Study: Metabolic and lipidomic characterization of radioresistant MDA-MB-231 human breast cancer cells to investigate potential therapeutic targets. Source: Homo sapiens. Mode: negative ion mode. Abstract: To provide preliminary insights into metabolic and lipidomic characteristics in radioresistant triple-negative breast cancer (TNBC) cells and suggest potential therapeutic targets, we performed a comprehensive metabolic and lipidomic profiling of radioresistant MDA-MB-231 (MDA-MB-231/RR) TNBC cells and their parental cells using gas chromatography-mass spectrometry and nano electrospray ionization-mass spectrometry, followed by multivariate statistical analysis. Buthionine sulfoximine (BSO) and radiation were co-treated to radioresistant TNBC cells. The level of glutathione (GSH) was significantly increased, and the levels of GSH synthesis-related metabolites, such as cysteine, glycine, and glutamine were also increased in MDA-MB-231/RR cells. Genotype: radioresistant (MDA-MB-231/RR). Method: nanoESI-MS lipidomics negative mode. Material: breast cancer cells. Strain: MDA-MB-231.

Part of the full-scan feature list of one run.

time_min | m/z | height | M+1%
1.53 | 1097.6 | 2.8e3 | -
1.54 | 578.5 | 4.2e3 | -
1.54 | 1068.6 | 3.7e3 | -
1.54 | 722.5 | 3.6e3 | -
1.54 | 762.1 | 3.2e3 | -
1.54 | 533.3 | 2.8e3 | -
1.54 | 716.6 | 2.7e3 | -
1.54 | 1065.2 | 4.3e3 | -
1.54 | 791.6 | 3.4e3 | -
1.54 | 593.0 | 3.0e3 | -
1.54 | 767.6 | 2.8e3 | -
1.54 | 534.2 | 2.8e3 | -
1.54 | 656.0 | 2.7e3 | -
1.54 | 1087.9 | 2.7e3 | -
1.54 | 818.5 | 5.6e3 | -
1.54 | 552.2 | 4.3e3 | -
1.54 | 888.6 | 3.5e3 | -
1.54 | 634.3 | 3.2e3 | -
1.54 | 772.7 | 2.9e3 | -
1.54 | 657.0 | 2.8e3 | -
1.54 | 580.3 | 4.4e3 | -
1.54 | 551.2 | 3.8e3 | -
1.54 | 832.8 | 3.2e3 | -
1.54 | 1065.8 | 3.0e3 | -
1.54 | 581.5 | 3.0e3 | -
1.54 | 578.3 | 5.5e3 | -
1.54 | 810.1 | 4.5e3 | -
1.54 | 510.2 | 3.6e3 | -
1.54 | 1067.4 | 3.5e3 | -
1.54 | 776.6 | 3.5e3 | -
1.54 | 774.5 | 3.4e3 | 72
1.54 | 1087.4 | 3.0e3 | -
1.55 | 576.0 | 4.2e3 | -
1.55 | 1040.5 | 3.7e3 | -
1.55 | 1010.6 | 2.7e3 | -
1.55 | 590.1 | 5.1e3 | -
1.55 | 749.7 | 4.5e3 | -
1.55 | 766.4 | 3.6e3 | 75
1.55 | 624.1 | 3.2e3 | -
1.55 | 693.5 | 2.8e3 | -
1.55 | 582.3 | 5.7e3 | -
1.55 | 819.5 | 4.0e3 | 64
1.55 | 591.2 | 3.5e3 | -
1.55 | 861.6 | 3.4e3 | -
1.55 | 864.6 | 3.3e3 | -
1.55 | 1087.1 | 3.2e3 | -
1.55 | 792.4 | 3.0e3 | -
1.55 | 635.7 | 2.7e3 | -
1.55 | 511.1 | 3.8e3 | -
1.55 | 508.6 | 3.3e3 | -
1.55 | 557.0 | 5.5e3 | -
1.55 | 775.7 | 4.1e3 | -
1.55 | 749.6 | 3.8e3 | -
1.55 | 577.1 | 3.4e3 | -
1.55 | 1091.7 | 2.7e3 | 92
1.55 | 745.5 | 2.7e3 | -
1.56 | 626.3 | 3.8e3 | -
1.56 | 575.6 | 3.1e3 | -
1.56 | 764.6 | 2.6e3 | -
1.56 | 538.4 | 3.8e3 | -
1.56 | 600.0 | 3.7e3 | -
1.56 | 831.9 | 3.6e3 | -
1.56 | 831.9 | 3.2e3 | -
1.56 | 618.1 | 3.0e3 | -
1.56 | 639.8 | 3.0e3 | -
1.56 | 1088.2 | 3.0e3 | -
1.56 | 1069.2 | 2.8e3 | 90
1.56 | 611.3 | 6.5e3 | -
1.56 | 617.0 | 4.1e3 | -
1.56 | 758.1 | 6.0e3 | -
1.56 | 835.6 | 4.9e3 | -
1.56 | 719.6 | 4.2e3 | -
1.56 | 550.0 | 3.8e3 | -
1.56 | 593.3 | 3.4e3 | -
1.56 | 844.6 | 3.2e3 | -
1.57 | 818.4 | 5.6e3 | -
1.57 | 766.6 | 4.2e3 | -
1.57 | 1037.7 | 3.9e3 | -
1.57 | 721.5 | 3.4e3 | -
1.57 | 636.1 | 3.2e3 | -
1.57 | 784.3 | 5.0e3 | -
1.57 | 805.6 | 4.6e3 | -
1.57 | 606.2 | 3.8e3 | -
1.57 | 811.4 | 2.8e3 | -
1.57 | 556.7 | 6.0e3 | -
1.57 | 588.9 | 4.0e3 | -
1.57 | 551.1 | 3.7e3 | -
1.57 | 626.2 | 3.6e3 | -
1.57 | 812.4 | 3.5e3 | -
1.57 | 533.1 | 3.4e3 | -
1.57 | 630.1 | 3.4e3 | -
1.57 | 804.4 | 3.3e3 | -
1.57 | 597.0 | 3.2e3 | -
1.57 | 805.6 | 5.6e3 | -
1.57 | 580.2 | 4.6e3 | -
1.57 | 558.3 | 3.9e3 | -
1.57 | 773.6 | 3.5e3 | -
1.57 | 1064.6 | 3.4e3 | -
1.57 | 1037.8 | 3.2e3 | -
1.57 | 862.5 | 3.2e3 | -
1.57 | 549.4 | 2.7e3 | -
1.57 | 568.2 | 5.1e3 | -
1.57 | 749.8 | 3.9e3 | -
1.57 | 886.3 | 3.8e3 | -
1.57 | 1068.8 | 3.4e3 | -
1.57 | 604.9 | 3.2e3 | -
1.57 | 1039.7 | 3.2e3 | -
1.57 | 598.1 | 3.1e3 | -
1.57 | 883.5 | 3.0e3 | 59
1.58 | 558.7 | 6.5e3 | -
1.58 | 582.1 | 6.0e3 | -
1.58 | 790.4 | 4.8e3 | -
1.58 | 746.5 | 3.7e3 | -
1.58 | 1062.5 | 3.2e3 | -
1.58 | 821.5 | 3.1e3 | -
1.58 | 784.1 | 5.6e3 | -
1.58 | 886.8 | 5.3e3 | -
1.58 | 775.6 | 5.0e3 | -
1.58 | 576.4 | 4.3e3 | -
1.58 | 617.0 | 3.9e3 | -
1.58 | 624.2 | 2.9e3 | -
1.58 | 628.1 | 2.8e3 | -
1.58 | 748.6 | 6.9e3 | -
1.58 | 718.7 | 5.6e3 | -
1.58 | 615.8 | 5.4e3 | -
1.58 | 819.5 | 3.9e3 | -
1.58 | 618.1 | 3.8e3 | -
1.58 | 750.6 | 3.5e3 | -
1.58 | 774.7 | 3.4e3 | -
1.58 | 865.6 | 3.4e3 | -
1.58 | 591.3 | 3.3e3 | -
1.58 | 1041.7 | 3.1e3 | -
1.58 | 560.9 | 6.5e3 | -
1.58 | 607.7 | 5.3e3 | -
1.58 | 558.2 | 5.2e3 | -
1.58 | 783.8 | 4.2e3 | -
1.58 | 577.7 | 3.9e3 | -
1.58 | 1088.6 | 3.9e3 | -
1.58 | 1014.6 | 2.8e3 | -
1.59 | 583.4 | 6.2e3 | -
1.59 | 864.6 | 3.2e3 | -
1.59 | 745.6 | 3.0e3 | -
1.59 | 1112.8 | 2.8e3 | -
1.59 | 509.1 | 5.4e3 | -
1.59 | 631.0 | 4.6e3 | -
1.59 | 722.6 | 4.1e3 | -
1.59 | 1065.8 | 4.0e3 | -
1.59 | 833.8 | 4.0e3 | -
1.59 | 1040.5 | 3.7e3 | 93
1.59 | 589.0 | 3.7e3 | -
1.59 | 598.1 | 3.2e3 | -
1.59 | 589.8 | 3.2e3 | -
1.59 | 591.7 | 2.9e3 | -
1.59 | 637.1 | 2.8e3 | -
1.59 | 748.6 | 6.3e3 | -
1.59 | 820.6 | 3.2e3 | -
1.59 | 816.4 | 2.7e3 | -
1.59 | 607.9 | 6.1e3 | -
1.59 | 775.7 | 4.3e3 | -
1.59 | 861.8 | 3.2e3 | 79
1.59 | 1042.6 | 3.0e3 | -
1.59 | 511.5 | 2.9e3 | -
1.59 | 716.5 | 2.9e3 | -
1.59 | 1086.4 | 2.8e3 | -
1.60 | 567.1 | 5.5e3 | -
1.60 | 836.0 | 3.9e3 | -
1.60 | 1066.9 | 3.6e3 | 77
1.60 | 844.4 | 3.0e3 | -
1.60 | 837.5 | 2.7e3 | -
1.60 | 616.5 | 5.3e3 | -
1.60 | 612.7 | 5.1e3 | -
1.60 | 758.2 | 5.1e3 | -
1.60 | 560.0 | 4.6e3 | -
1.60 | 819.5 | 3.7e3 | -
1.60 | 591.2 | 3.3e3 | -
1.60 | 1064.0 | 3.1e3 | -
1.60 | 634.9 | 2.9e3 | -
1.60 | 595.8 | 4.7e3 | -
1.60 | 605.9 | 3.2e3 | -
1.60 | 1063.9 | 3.1e3 | -
1.60 | 550.7 | 3.0e3 | -
1.60 | 604.4 | 2.9e3 | -
1.60 | 1061.7 | 2.9e3 | -
1.60 | 509.2 | 4.6e3 | -
1.60 | 511.0 | 4.1e3 | -
1.60 | 1041.3 | 3.5e3 | -
1.60 | 634.0 | 3.1e3 | 65
1.60 | 600.8 | 3.0e3 | -
1.60 | 606.6 | 6.9e3 | -
1.60 | 578.1 | 5.8e3 | -
1.60 | 560.4 | 5.0e3 | -
1.60 | 863.8 | 4.6e3 | -
1.60 | 576.1 | 4.3e3 | -
1.60 | 719.7 | 4.2e3 | -
1.60 | 722.7 | 4.0e3 | 62
1.60 | 777.5 | 3.2e3 | -
1.60 | 834.1 | 3.2e3 | -
1.60 | 883.6 | 3.0e3 | 78
1.60 | 859.7 | 2.9e3 | -
1.60 | 751.6 | 2.8e3 | -
1.60 | 581.6 | 2.7e3 | -
1.61 | 565.7 | 6.4e3 | -
1.61 | 593.5 | 5.5e3 | -
1.61 | 559.7 | 4.4e3 | -
1.61 | 567.4 | 4.4e3 | -
1.61 | 550.2 | 4.1e3 | -
1.61 | 1038.4 | 3.5e3 | -
1.61 | 1012.7 | 2.8e3 | -
1.61 | 838.7 | 2.7e3 | -
1.61 | 615.3 | 4.2e3 | -
1.61 | 634.3 | 2.9e3 | -
1.61 | 744.7 | 3.4e3 | -
1.61 | 1061.0 | 3.1e3 | -
1.61 | 642.0 | 2.8e3 | -
1.61 | 607.3 | 6.4e3 | -
1.61 | 759.5 | 5.2e3 | -
1.61 | 721.6 | 3.4e3 | -
1.61 | 774.5 | 3.3e3 | -
1.61 | 626.6 | 2.7e3 | -
1.62 | 588.0 | 5.3e3 | -
1.62 | 718.6 | 6.6e3 | -
1.62 | 539.1 | 5.4e3 | -
1.62 | 558.1 | 4.3e3 | -
1.62 | 606.2 | 4.1e3 | -
1.62 | 1068.0 | 3.3e3 | -
1.62 | 638.4 | 3.1e3 | -
1.62 | 887.8 | 5.8e3 | -
1.62 | 560.5 | 5.1e3 | -
1.62 | 511.1 | 4.5e3 | -
1.62 | 614.0 | 4.3e3 | -
1.62 | 598.4 | 3.7e3 | -
1.62 | 783.7 | 4.2e3 | -
1.62 | 833.5 | 4.0e3 | -
1.62 | 618.0 | 3.4e3 | 64
1.62 | 861.5 | 3.2e3 | -
1.62 | 1037.9 | 2.8e3 | -
1.62 | 1084.8 | 2.7e3 | -
1.62 | 623.0 | 2.7e3 | -
1.63 | 759.7 | 6.8e3 | -
1.63 | 818.4 | 4.8e3 | -
1.63 | 750.6 | 4.1e3 | -
1.63 | 861.7 | 3.5e3 | -
1.63 | 1026.8 | 3.0e3 | -
1.63 | 1086.5 | 2.9e3 | -
1.63 | 1064.3 | 2.7e3 | -
1.63 | 536.0 | 6.7e3 | -
1.63 | 718.6 | 6.5e3 | -
1.63 | 557.1 | 5.7e3 | -
1.63 | 630.3 | 3.8e3 | -
1.63 | 806.0 | 3.7e3 | -
1.63 | 1066.1 | 3.4e3 | -
1.63 | 864.6 | 3.1e3 | -
1.63 | 628.3 | 2.7e3 | -
1.63 | 590.3 | 4.4e3 | -
1.63 | 1060.5 | 3.4e3 | -
1.63 | 1043.1 | 2.8e3 | -
1.63 | 742.5 | 2.6e3 | -
1.63 | 836.5 | 4.2e3 | -
1.63 | 577.2 | 3.5e3 | -
1.63 | 693.6 | 3.4e3 | -
1.63 | 746.6 | 3.1e3 | -
1.63 | 611.7 | 6.0e3 | -
1.63 | 592.2 | 5.0e3 | -
1.63 | 836.6 | 3.8e3 | -
1.63 | 540.1 | 3.5e3 | -
1.64 | 761.4 | 6.3e3 | -
1.64 | 568.2 | 5.8e3 | -
1.64 | 538.6 | 3.6e3 | -
1.64 | 508.7 | 3.3e3 | -
1.64 | 637.2 | 2.7e3 | -
1.64 | 626.9 | 2.7e3 | -
1.64 | 1060.3 | 2.7e3 | -
1.64 | 561.7 | 6.7e3 | -
1.64 | 868.6 | 2.7e3 | -
1.64 | 612.9 | 5.5e3 | -
1.64 | 758.2 | 4.4e3 | -
1.64 | 534.3 | 4.3e3 | -
1.64 | 637.9 | 3.2e3 | -
1.64 | 591.2 | 3.1e3 | -
1.64 | 1034.2 | 2.7e3 | -
1.64 | 767.7 | 2.7e3 | -
1.64 | 612.1 | 6.7e3 | -
1.64 | 759.6 | 6.4e3 | -
1.64 | 863.6 | 4.8e3 | -
1.64 | 809.3 | 4.8e3 | -
1.64 | 558.3 | 4.7e3 | -
1.64 | 762.4 | 4.5e3 | -
1.64 | 615.2 | 4.5e3 | -
1.64 | 831.9 | 3.4e3 | -
1.64 | 716.6 | 3.0e3 | -
1.64 | 844.5 | 2.9e3 | -
1.64 | 1011.4 | 2.8e3 | -
1.64 | 1083.8 | 2.7e3 | -
1.64 | 750.6 | 4.9e3 | -
1.64 | 1062.9 | 4.1e3 | -
1.64 | 831.7 | 3.9e3 | -
1.64 | 600.2 | 3.7e3 | -
1.64 | 640.0 | 3.6e3 | -
1.64 | 779.5 | 3.2e3 | -
1.64 | 845.5 | 3.1e3 | -
1.64 | 865.6 | 2.9e3 | -
1.64 | 1042.8 | 2.7e3 | 72
1.64 | 599.3 | 2.7e3 | -
1.65 | 568.4 | 5.0e3 | -
1.65 | 614.1 | 4.8e3 | -
1.65 | 749.6 | 4.1e3 | -
1.65 | 591.8 | 2.9e3 | -
1.65 | 762.8 | 2.9e3 | -
1.65 | 595.3 | 5.7e3 | -
1.65 | 606.5 | 4.9e3 | -
1.65 | 887.8 | 4.6e3 | -
1.65 | 819.5 | 3.8e3 | -
1.65 | 552.3 | 3.7e3 | -
1.65 | 551.1 | 3.4e3 | -
1.65 | 722.5 | 3.4e3 | -
1.65 | 618.1 | 2.9e3 | -
1.65 | 577.7 | 3.9e3 | -
1.65 | 640.2 | 3.3e3 | -
1.65 | 721.8 | 3.2e3 | -
1.65 | 1070.5 | 3.0e3 | -
1.65 | 883.6 | 2.9e3 | 78
1.65 | 1035.1 | 2.7e3 | -
1.65 | 557.2 | 4.5e3 | -
1.65 | 581.1 | 3.6e3 | -
1.65 | 773.6 | 3.2e3 | -
1.65 | 766.6 | 3.0e3 | -
1.66 | 539.4 | 5.1e3 | -
1.66 | 748.7 | 3.7e3 | -
1.66 | 831.5 | 3.3e3 | -
1.66 | 784.4 | 2.9e3 | -
1.66 | 721.6 | 2.8e3 | -
1.66 | 611.2 | 6.8e3 | -
1.66 | 820.4 | 3.3e3 | 67
1.66 | 549.2 | 3.3e3 | -
1.66 | 747.1 | 3.0e3 | -
1.66 | 640.9 | 2.8e3 | -
1.66 | 887.4 | 5.0e3 | -
1.66 | 790.5 | 4.8e3 | -
1.66 | 582.1 | 4.5e3 | -
1.66 | 810.3 | 4.2e3 | -
1.66 | 607.6 | 3.8e3 | -
1.66 | 812.5 | 3.2e3 | -
1.66 | 844.5 | 2.8e3 | -
1.66 | 657.0 | 2.6e3 | -
1.66 | 1088.4 | 2.6e3 | -
1.66 | 718.6 | 5.9e3 | -
1.66 | 722.8 | 4.6e3 | -
1.66 | 863.7 | 4.6e3 | -
1.66 | 888.8 | 3.7e3 | 68
1.66 | 773.8 | 3.2e3 | -
1.66 | 512.2 | 2.9e3 | -
1.66 | 1044.5 | 2.9e3 | -
1.66 | 537.8 | 5.7e3 | -
1.66 | 818.5 | 5.0e3 | -
1.66 | 550.1 | 4.5e3 | -
1.66 | 630.9 | 4.5e3 | -
1.66 | 551.2 | 4.1e3 | -
1.66 | 1064.6 | 4.0e3 | -
1.66 | 617.1 | 3.8e3 | -
1.66 | 1040.3 | 3.8e3 | -
1.66 | 762.6 | 3.5e3 | -
1.66 | 569.3 | 3.3e3 | -
1.67 | 761.2 | 6.4e3 | -
1.67 | 565.7 | 5.4e3 | -
1.67 | 759.1 | 4.1e3 | -
1.67 | 509.6 | 3.9e3 | -
1.67 | 792.4 | 3.4e3 | -
1.67 | 745.7 | 3.0e3 | -
1.67 | 716.7 | 2.8e3 | -
1.67 | 656.1 | 2.7e3 | -
1.67 | 789.6 | 6.5e3 | -
1.67 | 607.2 | 6.0e3 | -
1.67 | 613.3 | 5.0e3 | -
1.67 | 805.6 | 4.9e3 | -
1.67 | 776.6 | 3.7e3 | 78
1.67 | 818.7 | 3.3e3 | -
1.67 | 836.7 | 3.2e3 | -
1.67 | 1037.2 | 2.7e3 | 95
1.67 | 611.7 | 6.1e3 | -
1.67 | 784.8 | 4.8e3 | -
1.67 | 568.5 | 3.9e3 | -
1.67 | 604.8 | 3.1e3 | -
1.67 | 579.6 | 2.9e3 | -
1.67 | 580.2 | 4.6e3 | -
1.67 | 580.2 | 3.8e3 | -
1.67 | 744.6 | 3.2e3 | -
1.67 | 634.9 | 2.9e3 | -
1.67 | 888.7 | 4.0e3 | -
1.67 | 1067.9 | 3.9e3 | -
1.67 | 861.9 | 2.7e3 | -
1.68 | 560.5 | 4.4e3 | -
1.68 | 1065.1 | 3.7e3 | -
1.68 | 539.6 | 3.5e3 | -
1.68 | 596.8 | 3.5e3 | -
1.68 | 618.1 | 3.0e3 | -
1.68 | 835.1 | 2.8e3 | -
1.68 | 561.9 | 6.2e3 | -
1.68 | 748.6 | 5.9e3 | -
1.68 | 816.5 | 3.4e3 | -
1.68 | 744.7 | 3.2e3 | -
